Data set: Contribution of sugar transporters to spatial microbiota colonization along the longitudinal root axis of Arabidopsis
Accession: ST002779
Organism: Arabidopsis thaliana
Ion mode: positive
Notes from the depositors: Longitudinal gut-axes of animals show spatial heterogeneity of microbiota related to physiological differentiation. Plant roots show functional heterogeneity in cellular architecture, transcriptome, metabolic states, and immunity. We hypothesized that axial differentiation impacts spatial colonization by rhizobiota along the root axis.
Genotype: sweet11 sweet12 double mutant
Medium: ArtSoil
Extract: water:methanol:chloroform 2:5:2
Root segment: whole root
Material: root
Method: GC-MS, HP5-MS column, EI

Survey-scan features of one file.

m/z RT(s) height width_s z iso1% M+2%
96.1 416 1.2e4 1 - - -
124.1 416 1.1e4 1 1 12 -
67.0 416 8.4e3 1 - - -
81.1 416 8.3e3 2 - - -
138.1 416 8.2e3 1 - - -
122.1 416 7.8e3 1 - - -
141.1 416 7.1e3 1 - - -
123.1 416 7.0e3 1 - - -
95.1 416 6.7e3 2 - - -
80.0 416 6.3e3 2 - - -
94.0 416 5.9e3 2 - - -
112.1 416 4.7e3 1 - - -
121.1 416 3.1e3 1 - - -
101.0 416 3.1e3 2 - - -
168.0 418 2.8e3 1 - - -
251.1 418 1.1e4 2 - - -
115.0 418 2.2e3 5 - - -
113.0 418 6.8e3 2 - - -
182.1 419 2.6e3 2 - - -
70.0 419 3.6e3 3 - - -
252.0 419 2.6e3 2 - - -
161.0 419 2.2e3 2 - - -
100.0 419 2.9e3 5 - - -
195.0 419 2.7e3 2 - - -
71.1 419 2.6e3 3 - - -
144.0 419 1.7e3 2 - - -
210.0 419 9.5e3 2 - - -
171.1 419 8.1e3 2 - - -
68.0 419 8.0e3 2 - - -
212.1 419 6.5e3 2 1 22 -
109.0 419 4.9e3 2 - - -
143.0 419 4.7e3 2 - - -
156.0 419 4.5e3 2 - - -
114.0 419 3.6e3 2 - - -
99.0 419 2.5e3 3 - - -
120.0 419 2.1e3 2 - - -
167.0 419 1.9e3 2 - - -
158.0 419 1.6e3 2 - - -
220.1 419 4.4e3 2 - - -
191.0 420 3.4e3 2 - - -
102.0 420 3.1e3 2 - - -
104.0 420 1.5e3 3 - - -
192.0 420 2.0e3 1 - - -
190.0 420 9.8e3 2 - - -
66.0 420 9.7e3 2 - - -
133.0 420 7.2e3 2 - - -
219.0 420 6.8e3 1 - - -
175.0 420 4.3e3 1 - - -
116.0 420 1.6e3 3 - - -
145.0 420 3.1e3 2 - - -
173.0 420 3.0e3 1 1 17 -
204.0 421 1.7e3 2 - - -
125.0 422 6.8e3 1 - - -
169.0 422 4.7e3 1 1 18 -
95.0 422 3.5e3 1 - - -
227.0 422 2.0e3 2 - - -
209.0 422 2.0e3 2 - - -
110.0 422 1.4e4 2 - - -
221.1 422 8.2e3 2 1 25 18
205.0 422 7.9e3 1 1 25 -
103.0 422 5.2e3 2 - - -
162.0 422 4.7e3 2 1 21 11
332.0 422 3.7e3 1 1 32 16
151.0 422 2.1e3 2 - - -
240.0 422 1.8e3 1 1 28 -
154.9 422 1.6e3 2 - - -
341.0 424 1.6e3 1 1 28 25
92.0 424 1.6e3 2 - - -
150.0 424 6.3e3 2 - - -
121.9 424 2.0e3 2 - - -
151.0 427 8.3e3 2 - - -
98.0 427 1.7e3 2 - - -
99.0 427 1.2e4 2 - - -
114.0 427 8.8e3 2 - - -
189.0 427 8.2e3 2 - - -
113.0 427 8.0e3 2 - - -
84.1 427 3.9e3 2 - - -
137.0 427 2.7e3 1 - - -
128.0 427 2.3e3 2 - - -
85.1 428 9.4e3 2 - - -
129.0 428 5.6e3 2 - - -
143.0 428 5.3e3 4 - - -
165.9 428 1.5e3 1 - - -
177.0 428 4.0e3 2 - - -
81.0 429 1.1e4 1 - - -
111.0 429 8.7e3 1 - - -
281.0 429 2.8e3 2 1 29 -
170.0 429 2.0e3 2 - - -
109.0 429 1.7e3 3 - - -
153.9 429 2.0e3 2 - - -
250.9 429 1.9e3 1 - - -
339.0 429 1.8e3 1 1 37 -
83.0 429 1.6e3 2 - - -
323.0 429 1.7e3 1 - - -
112.0 430 2.5e3 2 - - -
113.0 430 6.4e3 2 - - -
98.0 430 3.0e3 2 - - -
101.0 432 6.6e3 2 - - -
116.0 432 4.0e3 2 - - -
99.0 432 2.3e3 2 - - -
129.1 432 4.6e3 2 - - -
173.0 432 3.8e3 2 - - -
160.0 432 2.1e3 2 1 18 -
111.0 433 2.4e3 2 - - -
137.0 435 2.9e3 2 - - -
138.0 435 1.6e3 2 - - -
86.1 436 1.0e4 2 - - -
165.0 436 1.7e3 2 - - -
146.1 436 2.1e3 2 - - -
355.1 437 1.0e4 1 1 34 26
267.0 437 9.0e3 1 1 29 16
152.0 437 3.5e3 2 1 18 20
221.0 437 2.0e3 2 - - -
167.0 437 1.8e3 2 - - -
71.0 438 2.1e3 2 - - -
191.0 440 1.9e3 2 - - -
116.0 441 1.7e3 4 - - -
115.1 442 6.5e3 1 - - -
201.1 442 2.0e3 2 - - -
114.0 442 1.9e3 1 - - -
208.0 442 1.6e3 2 - - -
249.0 442 1.5e3 1 - - -
117.0 443 8.8e3 1 - - -
145.0 443 1.8e3 2 - - -
132.0 443 4.4e3 2 - - -
129.0 443 2.7e3 2 - - -
95.0 443 1.7e3 2 - - -
152.0 444 1.7e3 2 - - -
128.1 444 2.9e3 2 - - -
267.0 445 9.8e3 1 1 26 23
355.1 445 9.8e3 1 1 38 25
159.0 446 2.0e3 1 - - -
188.1 446 1.0e4 1 1 22 11
115.0 446 2.0e3 2 - - -
179.0 446 1.9e3 3 - - -
216.1 446 1.1e4 1 1 25 10
114.1 446 5.4e3 1 - - -
133.0 446 4.8e3 2 - - -
231.1 446 2.1e3 2 1 22 -
102.0 447 2.0e3 2 - - -
101.0 447 1.5e3 3 - - -
116.0 447 1.6e3 3 - - -
146.1 447 3.5e3 3 - - -
165.0 448 4.2e3 2 1 18 -
106.0 448 2.6e3 2 - - -
195.0 448 2.1e3 2 - - -
89.0 450 3.8e3 2 - - -
189.0 451 3.9e3 2 1 21 -
70.1 451 7.4e3 2 - - -
86.1 451 8.2e3 2 - - -
176.9 451 1.9e3 2 - - -
249.0 451 1.2e4 2 1 28 -
267.0 451 6.3e3 2 1 23 -
251.0 451 6.2e3 1 1 22 20
191.0 451 5.9e3 2 - - -
117.0 451 4.8e3 3 - - -
193.0 451 3.5e3 2 1 19 -
205.0 451 2.8e3 2 - - -
285.0 451 2.7e3 1 1 18 -
187.1 451 4.6e3 1 - - -
353.0 451 2.6e3 1 - - -
87.0 451 1.9e3 2 - - -
279.1 451 1.8e3 1 - - -
356.0 452 1.6e3 1 - - -
355.0 453 3.8e3 2 - - -
83.0 453 1.5e3 2 - - -
81.0 453 1.5e3 2 - - -
97.0 453 4.1e3 2 - - -
68.0 453 3.5e3 2 - - -
109.1 453 3.3e3 2 - - -
124.0 453 2.2e3 2 - - -
95.0 453 1.9e3 2 - - -
67.0 453 2.5e3 2 - - -
82.1 453 2.3e3 2 - - -
99.1 453 2.0e3 1 - - -
114.9 453 1.8e3 2 - - -
133.0 453 1.1e4 2 - - -
211.0 453 9.8e3 1 1 17 10
256.1 453 9.3e3 1 1 19 10
98.0 453 4.4e3 2 - - -
89.0 453 3.5e3 2 - - -
137.0 453 2.1e3 2 1 15 -
119.0 453 2.1e3 2 - - -
113.0 453 1.8e3 2 - - -
120.9 453 1.6e3 2 - - -
166.9 453 1.5e3 2 - - -
180.9 453 1.5e3 2 - - -
163.0 454 1.4e4 1 1 17 14
135.0 454 6.6e3 2 - - -
195.0 454 5.3e3 1 1 14 18
146.0 455 1.7e3 2 - - -
168.0 455 2.6e3 2 - - -
166.0 455 2.6e3 2 - - -
151.0 456 3.7e3 2 - - -
355.1 458 4.8e3 2 - - -
356.0 458 2.0e3 1 - - -
185.0 458 2.3e3 3 - - -
241.0 458 2.3e3 2 - - -
187.0 458 2.0e3 1 - - -
267.0 460 4.4e3 1 - - -
